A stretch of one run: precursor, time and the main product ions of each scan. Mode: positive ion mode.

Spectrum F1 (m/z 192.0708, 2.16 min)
strong (>30%): 174.0572 146.0654
medium (5-30%): 192.0678 175.0624 171.0010 167.9848 147.0684 135.0495 132.0477 128.0528
weak (<5%): 164.9487 160.0240 153.0685 149.0921 146.1854 134.1049 123.0973

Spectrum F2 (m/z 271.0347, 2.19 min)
strong (>30%): 271.0333 156.0172
medium (5-30%): 255.0451 246.1934 117.9592 108.0506 92.0571
weak (<5%): 269.2548 265.0171 260.9827 247.0556 240.9913 237.0257 234.2155 229.9265 225.0688 214.0472 201.0095 185.1580 179.9160 169.1624 158.0083 157.0281 157.0098 136.0145 110.1109 110.0679 105.0445

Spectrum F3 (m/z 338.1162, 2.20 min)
strong (>30%): 300.0177 267.9975 176.0746 130.0667 105.0764
medium (5-30%): 336.1841 332.2091 331.2175 328.0179 312.1861 296.9152 292.0549 287.0702 276.9129 274.1285 270.9031 248.0861 213.0493 193.0717 188.0771 184.1434 156.0356 149.0671 120.0901

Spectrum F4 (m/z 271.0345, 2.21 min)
strong (>30%): 271.0348 156.0162
medium (5-30%): 157.0186 116.0335 108.0513 92.0567
weak (<5%): 158.0133 110.0651

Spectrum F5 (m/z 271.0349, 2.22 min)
strong (>30%): 271.0348 156.0162
medium (5-30%): 157.0190 108.0508 92.0564
weak (<5%): 158.0119 116.0332

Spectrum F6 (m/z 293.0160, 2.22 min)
strong (>30%): 293.0170
medium (5-30%): 139.0435 137.0077
weak (<5%): 291.0809 286.0747 259.9808 252.1848 243.9236 221.0620 219.0009 215.0262 213.9639 210.1279 208.0717 207.0700 189.0478 181.0547 179.0745 166.0862 153.9975 153.0584 151.0781 141.0276 137.0307 132.0582 130.0690 124.0510 108.0494

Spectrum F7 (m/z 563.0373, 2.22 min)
strong (>30%): 293.0153
medium (5-30%): 363.0132 311.0284 295.0132 294.0180 271.0331 156.0176
weak (<5%): 345.0065

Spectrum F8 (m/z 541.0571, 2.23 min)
strong (>30%): 271.0346 156.0168
medium (5-30%): 273.0357 272.0379
weak (<5%): 157.0198 108.0481 92.0569

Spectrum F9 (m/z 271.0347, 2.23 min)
strong (>30%): 271.0347 156.0164
medium (5-30%): 157.0185 108.0507 92.0564
weak (<5%): 158.0123 116.0341

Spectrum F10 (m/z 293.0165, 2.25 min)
strong (>30%): 293.0178
weak (<5%): 282.9984 271.0374 270.9941 269.0341 258.9653 251.1118 249.0172 232.9342 224.0307 217.9795 217.9374 205.0439 195.0370 190.0616 189.0147 177.0301 171.1181 166.1763 159.0163 158.9346 154.9447 139.0414 138.0722 119.0937 119.0560 116.0339 105.0679

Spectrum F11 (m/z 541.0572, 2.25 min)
strong (>30%): 271.0333 156.0154
medium (5-30%): 521.1000 499.0660 408.1367 407.0078 272.0410 270.9927 158.0151 157.0179
weak (<5%): 508.1804 501.9722 492.5760 473.0409 451.0334 440.1253 434.1012 426.6772 418.0283 413.9602 413.0423 399.0375 393.0519 341.1265 335.9932 302.9464 288.0175 130.0561

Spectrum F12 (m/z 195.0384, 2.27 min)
strong (>30%): 150.0311 135.0490 121.0346
medium (5-30%): 195.0349 185.0425 184.0407 179.1042 173.0351 167.0246 156.0166 135.0914 114.9750 105.0728

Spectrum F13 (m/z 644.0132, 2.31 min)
strong (>30%): 644.0048
medium (5-30%): 641.1605 622.0116 586.9210 554.1354 545.9054 537.9313 529.5303 509.4467 508.3683 475.1185 468.9735 464.7268 460.2776 446.1603 433.9281 400.9518 381.2636 368.1642 344.3448 326.9844 310.0697 265.0882 259.9977 254.9354 245.0264 212.1438 90.9801

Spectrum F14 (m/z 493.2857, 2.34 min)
strong (>30%): 493.2796
medium (5-30%): 467.2686 464.2711 463.1922 453.2516 421.2069 412.8764 411.0445 404.9568 377.9935 372.9589 361.8847 349.0742 339.9146 322.1439 317.0847 314.3891 273.0835 265.1005 262.0755 256.0679 251.0746 248.0641 229.2147 223.9747 202.9751 186.2374 172.2027

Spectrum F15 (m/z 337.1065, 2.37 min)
strong (>30%): 337.1086
medium (5-30%): 331.2166 316.9014 241.0275 240.0217 236.9798 163.0199 148.0529 124.0502 90.9609
weak (<5%): 335.1852 335.0657 315.0574 312.0734 309.0388 306.9771 287.8836 278.9246 270.9539 242.1873 201.9069 176.9411 153.0299 146.0751 139.0680

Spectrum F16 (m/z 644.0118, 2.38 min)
strong (>30%): 644.0145
medium (5-30%): 638.6998 634.0141 605.5977 591.7198 587.5433 582.0071 563.6381 562.4838 517.5592 517.4782 508.4273 480.2598 473.2820 471.0706 462.5001 432.0241 413.5000 391.0941 389.8317 348.1547 277.0250 233.0959 215.1042 211.0993 209.1077 198.9897 123.0504

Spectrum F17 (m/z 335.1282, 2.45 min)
strong (>30%): 335.1265 331.2227 329.2033 318.0940 317.1175 315.9574 309.8940 305.0063 300.8420 294.1108 290.8954 271.0555 266.0155 259.1117 255.0701 173.0041 170.0643 160.9514 149.0610 124.9949 118.0729 115.0940 88.0445 84.0871
medium (5-30%): 284.8886 184.9521 168.1472 148.0539

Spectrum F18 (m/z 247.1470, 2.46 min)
strong (>30%): 247.1488 229.2026 210.1063 155.1229 129.1460
medium (5-30%): 239.1400 239.1171 238.1571 238.1059 237.0960 236.0952 230.2073 229.1418 221.1085 205.0672 203.0976 191.0927 175.0737 171.0546 169.1298 157.0912 152.0773 119.0561 113.1238 112.1168 110.1052 100.0802 84.0897

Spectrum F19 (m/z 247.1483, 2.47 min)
strong (>30%): 247.1455 229.2049 210.1049 155.1227
medium (5-30%): 243.0649 239.1337 237.0953 230.2120 221.0881 212.1862 210.0561 175.0681 137.1099 129.1442 121.0339 119.0540 113.1256 112.1427 112.1155 84.0880
weak (<5%): 238.0979 228.7403 217.1330 203.0999 189.1046 172.1471 117.0189 92.0661

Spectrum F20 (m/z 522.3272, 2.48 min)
strong (>30%): 522.3237 211.1473
medium (5-30%): 503.1667 491.4657 464.8360 463.8281 452.9830 429.0071 415.7856 409.2550 405.0380 400.3985 395.8433 393.8297 356.9596 329.1579 318.2877 312.1864 304.9215 304.0282 282.0006 265.0189 247.0804 215.1431 203.0375 126.0620 120.0843 110.0783

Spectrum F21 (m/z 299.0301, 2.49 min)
strong (>30%): 299.0285 184.0133
medium (5-30%): 297.1348 295.9574 257.2552 233.0360 179.0730 172.1244 148.0560 116.0215
weak (<5%): 294.9554 293.0592 277.0320 268.9186 261.9350 249.0678 247.0567 233.9090 191.0367 186.0049 150.0671 138.0580 136.0470 124.0186 120.0433 107.0538 106.0659 93.0384

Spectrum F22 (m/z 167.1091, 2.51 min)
strong (>30%): 84.9667
medium (5-30%): 167.1094 163.0215 162.0157 158.9887 149.9825 146.9714 144.9646 144.0006 125.9914 125.9734 124.0905 124.0521 121.0662 116.9773 102.9755 86.0452

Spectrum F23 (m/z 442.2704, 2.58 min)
strong (>30%): 442.2745 206.1220
medium (5-30%): 426.2511 417.0928 390.6870 383.3558 339.1429 337.0402 336.0551 330.1901 326.0189 306.1447 292.2166 276.2143 262.0438 222.2363 221.1159 220.1355 218.9799 217.1270 215.1427 205.1411 179.0005 172.0742 140.0648 112.1134 107.0594 105.0397

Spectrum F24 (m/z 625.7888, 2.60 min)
strong (>30%): 623.0316 622.0294
medium (5-30%): 624.0257 559.0157 558.0116 540.0072 455.9881 351.9627 331.9561 291.9386 288.9325 287.9521 274.9354 269.9417 247.9372 246.9219 245.9396 243.9496 241.9480 185.9523
weak (<5%): 540.9947 477.9962 475.9869 349.9679 267.9392 229.9225 204.9758 191.9648

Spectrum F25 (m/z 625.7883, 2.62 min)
strong (>30%): 623.0284 622.0264
medium (5-30%): 624.0287 558.0159 540.0085 477.9880 475.9918 413.9783 393.9737 351.9571 349.9614 331.9580 329.9511 291.9386 287.9490 285.9562 269.9408 267.9426 265.9470 246.9225 245.9400 243.9457
weak (<5%): 621.9315 536.7697 353.9588 289.9432 248.9413 204.9772

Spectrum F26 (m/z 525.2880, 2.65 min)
strong (>30%): 525.2939
medium (5-30%): 523.3297 522.3411 491.1023 486.5773 453.1096 358.8336 124.9688
weak (<5%): 500.9723 500.0198 483.9252 482.0849 467.2596 465.0531 436.0904 432.0773 427.3508 401.0380 397.8423 390.9819 374.3856 337.1101 221.0364 212.1471 209.1338 158.0097 130.9901 97.0349

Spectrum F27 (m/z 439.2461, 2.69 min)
strong (>30%): 439.2405 292.2050 204.1055 147.0509
medium (5-30%): 373.0251 365.8899 294.2078 293.2070 291.1164 277.1921 275.1790 274.1857 272.0910 221.1316 206.1061 122.1349 122.0670 119.0560 110.0788 91.0602
weak (<5%): 437.1757 396.0930 350.9684 323.0897 318.1877 232.0297 216.9484 170.0998

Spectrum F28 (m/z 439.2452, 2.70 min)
strong (>30%): 439.2440 292.2048 204.1060 147.0486
medium (5-30%): 422.1597 421.2176 396.0461 349.0351 294.2256 293.2015 276.1784 275.1795 274.1982 221.1328 205.1096 203.1216 163.0543 148.0529 119.0547
weak (<5%): 408.0990 399.0901 371.9603 239.1188 175.1422 160.0419 131.1324 101.1129 86.1041

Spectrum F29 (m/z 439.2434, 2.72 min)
strong (>30%): 439.2438 292.2046 275.1769 204.1069 147.0497
medium (5-30%): 422.1560 323.0954 293.2081 274.1849 221.1321 205.1129 201.0652 148.0538 119.0542
weak (<5%): 423.1551 417.0974 318.1775 301.1574 294.2155 291.0672 277.1817 276.1900 263.0274 204.0499 203.1221 203.0592 182.9750 91.0596

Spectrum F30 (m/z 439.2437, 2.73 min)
strong (>30%): 439.2450 293.2057 292.2030 275.1783 204.1055 147.0500
medium (5-30%): 422.1665 421.2205 323.0933 298.1034 296.1062 294.2237 274.1919 256.0609 205.1137 203.1209 201.0576 193.0123 148.0548 119.0565
weak (<5%): 308.0611 276.1876 218.1279 212.9266 188.1088 149.0560 147.0248 146.1697

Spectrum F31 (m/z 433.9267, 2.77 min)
strong (>30%): 292.2025 204.1069 147.0489
medium (5-30%): 421.2144 417.1803 396.2280 321.8605 275.1818 274.1174 221.1309 156.0818 129.1431 119.0547 110.0763 86.1043
weak (<5%): 396.1958 374.8238 364.2112 356.8344 329.0164 287.0633 282.0631 215.1163 178.9208 172.1483 166.0616 123.0342 105.0464

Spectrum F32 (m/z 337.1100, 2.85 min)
strong (>30%): 337.1104
medium (5-30%): 335.0103 331.2179 328.9339 318.2530 294.0129 290.8623 288.8994 280.1093 271.1829 261.1529 255.0227 250.9456 247.9595 236.9830 233.1644 223.1110 197.0242 176.8989 151.1010 149.0639 120.0887

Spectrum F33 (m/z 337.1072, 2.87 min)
strong (>30%): 337.1091
medium (5-30%): 331.2307 315.9496 280.2012 278.1990 263.0312 259.1400 233.1697 226.0468 223.1113 197.9721 195.0335 186.0888 166.1007 163.0443 145.0375 144.0836 135.0457 110.0816 86.1008
weak (<5%): 332.2125 213.0367 212.8428 191.0783 168.0753

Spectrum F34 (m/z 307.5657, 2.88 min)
strong (>30%): 163.0425
medium (5-30%): 296.0561 288.1179 273.0279 255.0175 254.0112 249.0264 248.9888 219.8995 207.1530 206.9731 203.0623 203.0227 174.0585 164.0453 163.0053 162.9640 127.0410 122.0125 76.9773

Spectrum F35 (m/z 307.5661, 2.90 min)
strong (>30%): 163.0444
medium (5-30%): 305.0277 299.0608 297.1271 284.0363 283.0245 274.0309 273.0322 272.8828 254.9734 247.1230 238.0168 219.0035 210.9933 184.9630 175.9287 172.0222 169.0297 168.9815 163.0154 137.0600 125.0274 124.9976 117.0394 107.0575

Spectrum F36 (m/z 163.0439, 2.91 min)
strong (>30%): 163.0431 135.0507
medium (5-30%): 152.0268 148.9852 145.0328 139.9869 137.0632 122.0272
weak (<5%): 136.0546 118.9708 104.0535 90.0490 85.9696 77.0121

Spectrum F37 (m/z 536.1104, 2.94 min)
strong (>30%): 163.0436
medium (5-30%): 411.0586 377.0866 273.0347 255.0177 164.0499 145.0341 135.0499
weak (<5%): 527.2471 522.1246 521.1125 493.1207 491.0027 474.3578 455.0956 385.0203 378.0887 375.0354 359.0654 349.0612 341.0708 285.0848 237.0184 219.0019 185.0308 181.0559 163.0878 127.0432

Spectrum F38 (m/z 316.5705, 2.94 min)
strong (>30%): 163.0449
medium (5-30%): 305.0683 296.0603 287.0518 273.0259 271.9400 256.0212 255.0188 237.0097 221.0407 219.0041 185.0187 169.0194 163.0988 149.0664 145.0318 135.0504 124.9958 118.0049
weak (<5%): 307.0789 291.0446 219.9994 177.0473 165.0445 164.0513 161.0168 145.0023 107.0522

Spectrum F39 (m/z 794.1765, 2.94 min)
strong (>30%): 163.0440
medium (5-30%): 794.1797 753.7991 748.1768 734.4559 686.6107 618.0002 583.0051 578.0823 573.0876 536.6184 536.1176 491.0366 461.0912 436.0541 429.0728 411.0624 393.0395 382.0121 311.0258 256.0272 255.0224 195.0734 193.0329 164.0459 150.9906 145.0338 135.0533

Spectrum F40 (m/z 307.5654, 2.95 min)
strong (>30%): 163.0444
medium (5-30%): 305.0597 305.0012 296.0607 255.0200 237.0147 219.0019 164.0489 145.0343
weak (<5%): 305.9964 297.0686 291.0362 277.0060 276.9821 264.0551 261.1731 215.1653 209.1540 209.0195 205.0033 201.9992 194.0798 185.0141 175.0813 143.0095 139.0410 124.9929 79.0604

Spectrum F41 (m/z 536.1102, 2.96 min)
strong (>30%): 163.0434
medium (5-30%): 411.0665 377.0822 273.0336 237.0117 219.0031 164.0525 145.0330 135.0496
weak (<5%): 525.0886 507.0769 493.1002 439.0782 429.0645 412.0591 374.2142 356.0671 341.0332 333.0283 316.0208 291.0378 274.0375 255.0167 231.0190 209.0210 185.0358 151.0134 117.0359

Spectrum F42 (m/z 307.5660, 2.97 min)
strong (>30%): 163.0437
medium (5-30%): 296.0581 287.0451 273.0335 264.3282 255.0160 237.0127 219.0015 203.0262 164.0470 145.0349 135.0506 89.0480
weak (<5%): 273.3247 265.0353 252.9947 240.0557 222.9888 209.0146 206.0069 204.9696 197.0874 163.0027 143.0033 136.0506 124.9916 117.0432 99.0757

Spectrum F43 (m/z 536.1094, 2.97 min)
strong (>30%): 377.0854 163.0438
medium (5-30%): 429.0762 273.0306 237.0095 185.0287 164.0468 136.0547 135.0475
weak (<5%): 536.1121 534.2682 494.0481 467.1585 433.7166 411.0521 362.8419 359.0785 323.0459 229.0381 215.0596 211.0327 203.0469 200.9915 177.0599 165.0470 163.0061 145.0507 127.0455

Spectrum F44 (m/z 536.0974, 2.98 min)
strong (>30%): 163.0437
medium (5-30%): 521.1147 377.0898 375.0362 360.0833 273.0312 237.0123 215.0579 164.0516 145.0365 136.0553
weak (<5%): 532.8210 478.0084 471.2827 443.1314 441.0591 429.0768 359.0824 300.1314 281.0457 261.9485 218.9943 205.0391 200.9851 196.0996 180.0376 135.0513 122.0661

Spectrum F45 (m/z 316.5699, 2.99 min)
strong (>30%): 296.0542 163.0443
medium (5-30%): 295.0448 281.0715 273.0598 273.0267 256.0984 255.0191 237.0112 222.9754 219.0003 213.0158 191.0086 164.0040 161.0150 149.0641 145.0397 135.0508 124.9987 117.0421 109.1072
weak (<5%): 287.0558 250.9409 231.0230 209.1675 169.0977 169.0246 132.9962

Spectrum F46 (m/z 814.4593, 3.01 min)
strong (>30%): 814.4581 754.4312
medium (5-30%): 756.4477 755.4384 592.3849 575.3857 574.3732 574.3135 545.3468 435.2811 255.2141 178.1230 161.0998
weak (<5%): 796.4556 757.4499 652.4046 635.4050 634.3853 615.4788 593.3902 576.3785 557.3351 273.2236 256.2167 196.1410 161.1399 145.0374 135.1212

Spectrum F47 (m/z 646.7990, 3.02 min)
strong (>30%): 646.8009
medium (5-30%): 644.0143 617.2856 616.7924 574.3666 566.2703 565.7893 536.7711 536.2673 535.7635 457.2140 437.8569 430.3293 383.1765 382.8473 127.0471 99.0510
weak (<5%): 617.7991 597.1207 592.3730 581.1002 572.3159 436.8211 345.9421 270.9438 211.1519 135.0881 121.0620

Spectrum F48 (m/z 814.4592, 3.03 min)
strong (>30%): 814.4578 754.4380
medium (5-30%): 755.4408 592.3887 574.3807 256.2127 255.2123 163.0439
weak (<5%): 763.7339 756.4441 754.3574 642.0430 635.4148 630.4156 622.2642 592.5581 584.0283 575.3823 545.3515 505.6042 435.2734 273.0320 241.1626 229.1989 166.1328 161.0956 135.0585 117.0605

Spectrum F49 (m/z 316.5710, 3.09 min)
strong (>30%): 255.0185 163.0437 149.0655 135.0530
medium (5-30%): 314.0697 302.1022 301.1274 301.0096 297.1574 274.0646 273.0317 237.0087 229.0851 212.0712 203.0264 200.9895 198.1251 197.0160 192.9913 186.9998 185.0208 179.0265 167.0023 166.9831 161.0207 150.0647 150.0429 124.9957

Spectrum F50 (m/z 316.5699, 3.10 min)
strong (>30%): 273.0310 163.0448
medium (5-30%): 305.0569 297.0492 296.0582 294.0167 291.0445 287.0514 250.9451 249.0326 237.0132 236.9715 227.1237 203.0257 200.9903 191.0020 189.1164 189.0071 164.0451 149.0648 143.0088 140.9932 135.0488 117.0362 89.0481 83.0166
weak (<5%): 284.9687 124.9953

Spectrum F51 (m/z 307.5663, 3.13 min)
strong (>30%): 163.0431
medium (5-30%): 305.0771 293.1269 291.1246 289.1377 281.9768 273.0320 259.0225 255.0256 250.0113 238.9764 231.0269 216.9508 204.0417 196.1012 184.0428 181.0074 176.9936 168.9832 166.0068 165.8802 156.9933 145.0545 136.9785 132.9612 128.0450 118.0475 98.9803

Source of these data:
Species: Homo sapiens
Mass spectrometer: impact
Sample: clinical group: healthy; material: feces; extract: ethanol-water (9:1); time: day 18; method: C18 reverse phase, ESI positive, Maxis Impact HD
Dataset: Malawi Legume Study
Tags: Stool, metabolomics
